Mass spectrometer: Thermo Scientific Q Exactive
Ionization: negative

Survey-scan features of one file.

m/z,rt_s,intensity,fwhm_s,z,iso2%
213.015,379,6.1e4,19,-,-
116.035,379,1.2e5,21,-,-
135.971,379,9.5e4,17,-,-
130.931,379,7.9e4,18,-,-
220.996,379,7.7e4,23,-,-
191.020,379,5.7e4,16,-,-
90.028,379,5.2e4,21,-,-
352.945,379,5.1e4,25,-,-
125.036,379,4.9e4,26,-,-
158.082,379,4.2e4,34,-,-
112.999,379,4.1e4,26,-,-
156.005,379,3.3e4,10,-,-
234.976,380,2.1e5,28,-,-
92.975,380,1.6e5,42,-,-
164.072,380,7.4e4,37,-,-
106.041,380,5.6e4,20,-,-
196.025,380,3.7e4,14,-,-
271.228,380,3.2e4,138,-,-
177.077,381,1.2e5,15,-,-
135.030,381,4.9e4,15,-,-
128.055,381,3.6e4,14,-,-
85.004,381,3.3e4,8,-,-
127.040,381,1.2e5,27,-,-
286.974,381,7.7e4,31,-,-
128.045,381,6.2e4,77,-,-
165.040,381,6.2e4,19,-,-
289.039,381,4.9e4,15,-,-
110.025,381,4.6e4,35,-,-
144.029,381,3.8e4,18,-,-
105.046,381,3.4e4,130,-,-
120.987,381,3.2e4,32,-,-
215.092,382,1.3e5,163,-,-
123.858,382,1.2e5,4,-,-
125.855,382,9.3e4,4,-,-
167.044,382,9.1e4,19,-,-
289.129,382,4.2e4,54,-,-
176.984,382,3.2e4,20,-,-
83.050,382,3.2e4,16,-,-
203.023,382,1.5e5,25,-,-
331.050,382,6.8e4,15,-,-
168.013,382,5.9e4,16,-,-
101.072,382,4.8e4,15,-,-
201.983,382,3.8e4,15,-,-
259.119,383,1.2e5,173,-,-
146.059,383,7.8e4,13,-,-
271.888,383,3.8e4,11,-,-
123.946,384,1.4e5,8,-,-
125.945,384,1.1e5,8,-,-
249.047,384,1.1e5,15,-,-
141.036,384,7.0e4,5,-,-
191.092,384,3.9e4,16,-,-
143.892,384,3.4e4,18,-,-
129.039,384,3.2e4,15,-,-
121.072,384,3.2e4,54,-,-
217.105,384,3.1e4,6,-,-
236.971,384,8.0e4,25,-,-
232.975,384,7.4e4,29,-,-
141.894,384,5.3e4,28,-,-
313.113,384,4.6e4,11,-,-
183.005,384,4.4e4,23,-,-
127.077,384,4.3e4,52,-,-
182.921,385,2.4e5,9,-,-
139.897,385,1.7e5,21,-,-
145.006,385,8.4e4,9,-,-
146.054,385,3.6e4,16,-,-
141.966,385,3.3e4,23,-,-
169.051,385,3.2e4,43,-,-
99.926,385,2.6e5,19,-,-
124.906,385,1.3e5,77,-,-
233.103,385,6.9e4,167,-,-
217.108,385,5.5e4,40,-,-
105.039,385,5.4e4,6,-,-
143.046,386,2.2e5,12,-,-
161.082,386,8.1e4,14,-,-
243.124,386,6.2e4,81,-,-
159.066,386,2.8e5,50,-,-
102.020,386,4.8e4,13,-,-
154.942,386,4.8e4,12,-,-
203.930,386,4.4e4,22,-,-
269.889,386,3.2e4,19,-,-
157.872,387,3.0e5,14,-,-
182.921,387,2.6e5,5,-,-
202.026,387,1.3e5,21,-,-
184.919,387,1.1e5,15,-,-
203.093,387,7.2e4,16,-,-
256.996,387,4.2e4,22,-,-
97.041,387,4.1e4,18,-,-
153.031,387,3.8e4,26,-,-
247.119,387,3.5e4,90,-,-
143.915,388,2.0e5,18,-,-
136.862,388,2.0e5,48,-,-
138.860,388,1.4e5,15,-,-
179.919,388,1.0e5,25,-,-
231.087,388,8.4e4,96,-,-
141.895,388,6.7e4,29,-,-
314.946,388,4.7e4,19,-,-
164.035,388,4.5e4,21,-,-
181.917,388,3.8e4,25,-,-
125.043,388,3.1e4,13,-,-
268.041,388,3.1e4,14,-,-
